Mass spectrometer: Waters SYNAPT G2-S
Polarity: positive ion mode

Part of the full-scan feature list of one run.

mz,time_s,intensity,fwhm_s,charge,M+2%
365.2767,1101,5.5e2,29,-,-
236.2015,1101,4.7e2,81,-,-
604.5362,1101,4.6e2,29,-,-
825.7702,1101,4.2e2,53,-,-
284.0470,1101,4.1e2,37,-,-
237.1594,1106,1.1e3,123,-,-
668.6205,1106,9.6e2,32,-,-
495.2644,1106,8.9e2,37,-,-
823.7514,1106,6.0e2,41,-,-
794.7187,1106,5.7e2,44,-,-
584.4714,1106,5.6e2,49,-,-
212.2005,1106,5.5e2,192,-,-
551.3269,1106,5.1e2,49,-,-
693.1835,1106,5.1e2,41,-,-
151.0972,1106,4.4e2,94,-,-
214.2527,1110,1.9e3,198,-,-
689.2033,1110,1.6e3,41,-,-
184.1806,1110,1.5e3,132,-,-
170.1368,1110,1.0e3,213,-,-
543.1295,1110,9.5e2,86,-,-
820.7336,1110,7.9e2,111,-,-
836.7703,1110,7.4e2,41,-,-
463.2698,1110,6.6e2,86,-,-
600.4713,1110,6.6e2,29,-,-
240.2066,1110,5.6e2,29,-,-
270.3150,1110,5.3e2,184,-,-
658.5094,1110,3.8e2,41,-,-
133.0860,1115,1.7e3,267,-,-
210.1578,1115,1.1e3,152,-,-
796.7391,1115,7.9e2,128,-,-
824.7629,1115,7.7e2,238,-,-
184.1694,1115,7.0e2,205,-,-
312.3646,1115,7.0e2,54,-,-
181.1569,1115,4.5e2,78,-,-
340.3939,1115,4.1e2,61,-,-
296.2941,1118,1.8e3,242,-,-
227.1795,1118,6.8e2,15,-,-
761.5946,1118,6.0e2,34,-,-
790.5902,1118,5.5e2,135,-,-
211.1801,1118,5.5e2,254,-,-
644.4871,1118,5.5e2,66,-,-
372.0629,1118,5.1e2,103,-,-
379.1918,1118,4.9e2,29,-,-
341.3557,1118,4.8e2,41,-,-
431.3903,1118,4.7e2,41,-,-
202.1805,1118,4.7e2,69,-,-
817.6405,1118,3.6e2,74,-,-
307.0429,1123,2.1e3,25,-,-
137.0459,1123,1.8e3,29,-,-
228.1014,1123,7.7e2,230,-,-
526.4271,1123,5.9e2,57,-,-
305.1847,1123,5.6e2,74,-,-
185.1647,1123,5.5e2,62,-,-
629.3129,1123,3.6e2,44,-,-
124.0869,1127,1.1e3,205,-,-
251.0454,1127,7.6e2,115,-,-
308.2324,1127,6.7e2,78,-,-
845.6802,1127,6.1e2,49,-,-
354.2839,1127,5.7e2,90,-,-
256.2621,1127,5.7e2,49,-,-
669.6183,1127,5.6e2,53,-,-
512.4086,1127,5.2e2,66,-,-
182.1900,1130,1.3e3,160,-,-
788.6131,1130,1.1e3,98,1,-
264.1954,1130,6.7e2,34,-,-
732.5399,1130,6.2e2,189,-,-
523.5962,1130,6.0e2,29,-,-
180.1024,1130,4.5e2,32,-,-
546.3995,1130,4.2e2,45,-,-
382.2548,1130,4.2e2,32,-,-
369.3505,1130,4.0e2,45,-,-
230.1390,1130,3.6e2,34,-,-
268.1645,1135,8.9e2,50,-,-
427.3872,1135,8.8e2,201,-,-
277.1893,1135,8.5e2,118,-,-
239.1485,1135,7.9e2,267,-,-
252.1986,1135,6.2e2,61,-,-
603.5326,1135,5.9e2,32,-,-
475.0023,1135,4.9e2,29,-,-
125.0709,1139,1.5e3,247,-,-
322.2118,1139,1.2e3,230,-,-
176.1069,1139,7.7e2,267,-,-
564.6052,1139,3.9e2,79,-,-
323.1959,1143,1.3e3,152,-,-
439.1968,1143,8.3e2,169,-,-
193.1450,1143,7.6e2,172,-,-
347.1859,1143,7.0e2,32,-,-
166.1339,1143,6.1e2,83,-,-
253.1914,1143,5.8e2,79,-,-
170.1292,1143,4.7e2,34,-,-
709.1286,1143,4.5e2,54,-,-
170.1182,1143,4.0e2,57,-,-
298.3462,1147,6.3e2,172,-,-
740.4605,1147,5.0e2,164,-,-
221.1151,1147,4.8e2,37,-,-
830.6711,1147,4.8e2,73,-,-
285.2887,1147,4.3e2,37,-,-
391.3413,1147,4.2e2,94,-,-
208.1336,1147,4.0e2,57,-,-
268.2629,1152,3.0e3,316,1,-
170.1647,1152,1.4e3,94,-,-
707.1256,1152,1.2e3,95,-,-
415.2514,1152,1.1e3,226,-,-
603.5240,1152,6.8e2,37,-,-
400.9833,1152,6.7e2,123,-,-
304.7436,1152,5.8e2,29,-,-
672.5220,1152,5.5e2,41,-,-
194.1177,1152,4.8e2,37,-,-
272.2570,1152,4.7e2,17,-,-
165.1382,1152,4.1e2,54,-,-
164.1066,1152,4.1e2,81,-,-
240.2320,1155,6.7e3,323,-,-
209.2011,1155,1.6e3,423,-,-
844.6773,1155,6.2e2,74,-,-
839.6194,1155,5.6e2,41,-,-
299.1605,1155,5.4e2,81,-,-
311.2685,1155,5.0e2,57,-,-
423.2190,1155,3.7e2,34,-,-
149.0598,1155,3.6e2,32,-,-
366.4090,1155,3.4e2,37,-,-
306.3055,1159,1.7e3,115,-,-
520.3309,1159,9.8e2,156,-,-
399.2519,1159,8.7e2,45,-,-
696.4369,1159,6.6e2,78,-,-
577.3668,1159,6.4e2,139,-,-
407.3349,1159,5.7e2,213,-,-
846.6952,1159,4.8e2,36,-,-
195.1123,1159,4.6e2,57,-,-
834.7496,1159,3.9e2,36,-,-
283.0451,1164,1.5e3,32,-,-
247.1794,1164,1.2e3,42,-,-
752.2199,1164,1.1e3,29,-,-
817.6560,1164,8.4e2,53,-,-
210.1548,1164,8.2e2,64,-,-
457.2701,1164,6.6e2,34,-,-
614.4818,1164,5.7e2,45,-,-
761.3841,1164,5.7e2,42,-,-
315.1773,1164,5.4e2,36,-,-
496.4172,1164,4.9e2,57,-,-
279.2061,1164,4.8e2,115,-,-
367.1530,1164,4.7e2,17,-,-
369.3865,1167,1.2e3,32,-,-
328.2056,1167,6.8e2,42,-,-
786.6091,1167,6.1e2,17,-,-
483.2160,1167,6.0e2,74,-,-
570.5964,1167,5.8e2,106,-,-
688.5173,1167,5.7e2,37,-,-
355.2172,1167,5.5e2,37,-,-
220.1690,1167,5.5e2,147,-,-
787.6171,1167,4.9e2,61,-,-
731.1273,1167,3.7e2,45,-,-
688.2092,1172,1.2e3,41,-,-
708.1258,1172,9.9e2,102,-,-
829.6592,1172,9.7e2,54,-,-
409.2754,1172,6.8e2,57,-,-
207.1856,1172,6.3e2,201,-,-
188.1274,1172,5.6e2,123,-,-
462.2695,1172,5.4e2,44,-,-
774.5913,1172,4.1e2,29,-,-
228.2324,1172,4.1e2,49,-,-
503.3330,1172,4.0e2,42,-,-
236.2016,1172,3.7e2,64,-,-
839.6324,1172,3.6e2,41,-,-
252.1679,1172,3.5e2,25,-,-
343.2954,1176,1.2e3,233,-,-
371.3252,1176,1.0e3,143,-,-
701.4074,1176,8.9e2,181,-,-
241.2741,1176,8.2e2,44,-,-
110.0711,1176,7.0e2,45,-,-
468.5785,1176,6.0e2,204,-,-
658.5084,1176,5.5e2,57,-,-
213.2407,1176,5.0e2,44,-,-
788.6025,1176,4.7e2,34,-,-
213.8468,1176,4.3e2,49,-,-
268.1626,1180,1.1e3,221,-,-
320.7156,1180,1.0e3,218,-,-
349.1823,1180,9.0e2,94,-,-
246.7838,1180,6.4e2,189,-,-
633.1086,1180,6.3e2,74,-,-
193.0348,1180,5.4e2,115,-,-
543.1332,1180,5.2e2,57,-,-
210.2015,1180,4.2e2,20,-,-
154.1228,1180,4.2e2,132,-,-
693.4451,1180,4.2e2,44,-,-
116.0705,1180,3.5e2,24,-,-
193.1699,1184,6.3e2,184,-,-
796.7298,1184,5.6e2,110,-,-
632.1115,1184,4.9e2,49,-,-
410.1854,1184,4.7e2,45,-,-
223.1802,1184,4.3e2,34,-,-
605.3921,1184,3.8e2,15,-,-
509.4280,1184,3.0e2,24,-,-
836.2464,1188,1.5e3,57,-,-
195.1230,1188,9.6e2,57,-,-
504.1014,1188,6.0e2,57,-,-
831.6651,1188,5.9e2,54,-,-
509.3587,1188,5.7e2,78,-,-
827.6480,1188,5.5e2,54,-,-
584.4700,1188,5.1e2,29,-,-
669.6160,1188,4.9e2,29,-,-
284.2948,1188,4.8e2,45,-,-
776.5797,1188,4.6e2,73,-,-
836.7693,1188,4.3e2,45,-,-
125.1075,1192,9.6e2,258,-,-
322.7135,1192,7.3e2,233,-,-
652.4104,1192,6.8e2,49,-,-
644.4514,1192,5.3e2,50,-,-
278.1080,1192,5.1e2,37,-,-
385.3774,1192,3.5e2,49,-,-
250.1895,1196,9.0e2,29,-,-
452.6050,1196,7.2e2,90,-,-
357.0730,1196,6.4e2,45,-,-
445.2909,1196,6.3e2,34,-,-
454.6033,1196,5.9e2,152,-,-
304.7421,1196,5.7e2,98,-,-
603.5315,1196,5.3e2,37,-,-
848.7638,1196,5.2e2,78,-,-
685.4331,1196,3.8e2,41,-,-
763.2185,1201,1.3e3,22,-,-
268.2996,1201,1.2e3,188,-,-
223.2164,1201,9.8e2,61,-,-
631.1102,1201,9.1e2,206,-,-
468.3868,1201,6.0e2,86,-,-
244.7864,1201,5.3e2,118,-,-
822.7501,1201,5.2e2,91,-,-
292.1875,1201,4.5e2,29,-,-
246.1253,1201,4.4e2,20,-,-
665.4512,1201,4.4e2,69,-,-
233.1633,1201,4.3e2,44,-,-
365.2780,1201,4.1e2,37,-,-
313.3635,1201,3.4e2,41,-,-
706.1365,1204,1.3e3,45,-,-
129.1021,1204,8.2e2,71,-,-
516.5396,1204,6.3e2,214,-,-
829.6716,1204,5.8e2,41,-,-
355.2172,1204,5.6e2,61,-,-
212.1640,1204,5.6e2,86,-,-
702.4103,1204,5.4e2,71,-,-
789.6111,1204,4.8e2,29,-,-
561.3741,1204,4.6e2,32,-,-
731.5323,1204,4.1e2,29,-,-
703.4160,1204,4.0e2,53,-,-
393.2069,1209,6.9e2,91,-,-
144.1021,1209,6.2e2,34,-,-
335.1236,1209,6.2e2,131,-,-
340.3940,1209,4.8e2,62,-,-
373.2190,1209,4.4e2,29,-,-
162.0916,1209,4.4e2,91,-,-
591.3785,1209,4.4e2,17,-,-
615.1801,1209,4.2e2,111,-,-
456.5994,1209,4.1e2,29,-,-
696.4316,1213,6.3e2,99,-,-
844.6750,1213,6.3e2,37,-,-
753.4721,1213,5.5e2,25,-,-
457.2998,1213,4.9e2,37,-,-
512.4151,1213,3.8e2,20,-,-
781.1357,1216,1.0e3,86,-,-
753.2330,1216,7.4e2,443,-,-
270.3148,1216,5.9e2,37,-,-
703.5001,1216,5.1e2,29,-,-
746.5525,1216,4.5e2,20,-,-
614.4818,1216,4.0e2,41,-,-
315.1771,1216,3.6e2,25,-,-
252.1703,1221,1.0e3,49,-,-
533.3404,1221,7.8e2,127,-,-
336.6899,1221,7.6e2,204,-,-
328.2110,1221,5.8e2,118,-,-
846.7056,1221,5.6e2,49,-,-
260.7599,1221,5.4e2,159,-,-
136.0619,1221,5.4e2,308,-,-
401.2648,1221,5.1e2,91,-,-
635.4049,1221,5.1e2,74,-,-
311.2960,1221,4.5e2,25,-,-
224.1284,1225,9.5e2,167,-,-
483.2208,1225,6.0e2,94,-,-
605.3915,1225,5.3e2,20,-,-
476.3101,1225,5.0e2,29,-,-
256.2627,1225,4.9e2,49,-,-
693.4456,1225,4.5e2,25,-,-
813.6300,1225,4.2e2,20,-,-
644.4876,1225,3.7e2,29,-,-
719.5219,1225,3.7e2,41,-,-
170.1285,1229,8.2e2,78,-,-
668.6225,1229,5.7e2,44,-,-
749.5141,1229,4.8e2,37,-,-
685.4436,1229,4.1e2,34,-,-
479.6254,1229,4.0e2,49,-,-
180.1013,1229,3.3e2,41,-,-
104.1070,1233,2.0e3,57,-,-
614.1716,1233,6.9e2,57,-,-
175.1445,1233,6.5e2,176,-,-
517.3392,1233,5.2e2,41,-,-
835.5835,1233,4.9e2,29,-,-
746.5628,1233,4.3e2,41,-,-
717.5160,1233,3.7e2,41,-,-
752.2330,1238,2.7e3,324,-,-
829.6608,1238,7.9e2,49,-,-
665.4196,1238,7.3e2,98,-,-
459.2758,1238,6.4e2,143,-,-
679.4349,1238,5.6e2,41,-,-
399.3559,1238,5.0e2,123,-,-
827.6402,1238,4.9e2,29,-,-
497.5956,1238,4.1e2,73,-,-
817.6443,1238,3.9e2,37,-,-
837.2412,1241,8.7e2,45,-,-
814.6307,1241,5.6e2,69,-,-
796.7372,1241,4.1e2,29,-,-
389.2506,1241,3.8e2,45,-,-
483.2149,1245,8.3e2,94,-,-
327.1959,1245,8.2e2,42,-,-
723.4994,1245,8.0e2,29,-,-
817.6694,1245,7.4e2,62,-,-
262.7576,1245,6.5e2,189,-,-
214.1544,1245,3.7e2,45,-,-
162.8999,1245,3.3e2,37,-,-
266.1956,1250,7.7e2,102,-,-
577.3741,1250,6.4e2,57,-,-
635.4092,1250,6.3e2,29,-,-
517.3506,1250,5.6e2,29,-,-
120.9826,1250,5.1e2,37,-,-
338.6880,1250,5.0e2,79,-,-
366.4081,1250,3.7e2,61,-,-
663.4415,1253,1.3e3,37,-,-
693.4562,1253,5.3e2,118,-,-
459.2999,1253,3.9e2,45,-,-
512.4088,1253,3.7e2,33,-,-
462.2654,1253,3.1e2,25,-,-
750.5584,1258,1.2e3,53,-,-
837.5983,1258,6.1e2,79,-,-
542.2618,1258,4.5e2,49,-,-
441.3202,1258,3.7e2,32,-,-
533.3453,1262,8.0e2,57,-,-
786.5927,1262,7.6e2,130,-,-
357.0617,1262,6.8e2,45,-,-
761.3905,1262,6.3e2,57,-,-
238.1800,1262,4.2e2,41,-,-
720.5227,1262,4.0e2,24,-,-
198.1604,1262,3.4e2,25,-,-
689.1917,1266,5.3e2,78,-,-
334.6923,1266,4.7e2,66,-,-
761.5614,1266,4.7e2,20,-,-
162.0911,1266,4.4e2,20,-,-
817.6790,1266,4.3e2,29,-,-
270.2176,1266,3.9e2,20,-,-
699.4020,1266,3.8e2,29,-,-
831.6857,1270,1.4e3,20,-,-
827.6536,1270,9.5e2,94,-,-
342.0198,1270,8.4e2,34,-,-
732.5328,1270,7.6e2,29,-,-
665.4522,1270,5.2e2,57,-,-
829.6491,1270,5.0e2,29,-,-
101.0084,1270,4.4e2,45,-,-
573.4104,1270,3.5e2,33,-,-
841.6303,1270,3.2e2,29,-,-
430.3865,1274,1.3e3,284,-,-
839.6298,1274,9.6e2,49,-,-
841.6557,1274,8.7e2,25,-,-
410.1855,1274,6.9e2,106,-,-
320.2937,1274,6.7e2,311,-,-
410.2837,1274,6.1e2,20,-,-
457.2709,1274,5.9e2,120,-,-
457.3001,1274,4.7e2,41,-,-
564.6041,1274,3.8e2,29,-,-
843.6642,1278,1.2e3,20,-,-
787.6006,1278,9.5e2,66,-,-
763.2108,1278,8.8e2,34,-,-
788.6055,1278,7.9e2,94,-,-
395.1628,1278,7.6e2,29,-,-
813.6403,1278,5.7e2,32,-,-
498.2382,1278,4.3e2,20,-,-
846.6513,1278,4.1e2,41,-,-
223.0642,1278,3.6e2,49,-,-
803.6528,1282,1.2e3,20,-,-
688.1830,1282,6.1e2,34,-,-
837.5637,1282,3.2e2,24,-,-
241.2731,1287,7.6e2,32,-,-
561.3771,1287,4.5e2,41,-,-
311.2685,1287,4.5e2,53,-,-
824.7682,1287,4.4e2,36,-,-
143.0370,1287,4.0e2,37,-,-
162.8999,1287,3.7e2,37,-,-
664.4604,1290,1.2e3,49,-,-
747.5365,1290,6.5e2,36,1,-
786.6030,1290,6.3e2,36,-,-
320.2180,1290,6.1e2,103,-,-
297.2183,1290,5.9e2,135,-,-
703.4113,1290,5.4e2,58,-,-
605.3888,1290,5.2e2,66,-,-
814.6411,1290,4.7e2,46,-,-
782.1366,1290,4.6e2,17,-,-
760.5746,1290,4.5e2,118,-,-
761.5953,1290,4.4e2,32,-,-
649.4321,1290,4.0e2,34,-,-
380.2918,1295,5.8e2,74,-,-
635.4102,1295,5.2e2,41,-,-
417.0358,1295,5.2e2,16,-,-
523.4685,1295,4.5e2,103,-,-
710.2064,1299,8.4e2,49,-,-
503.0981,1299,7.9e2,34,-,-
603.5264,1299,6.4e2,29,-,-
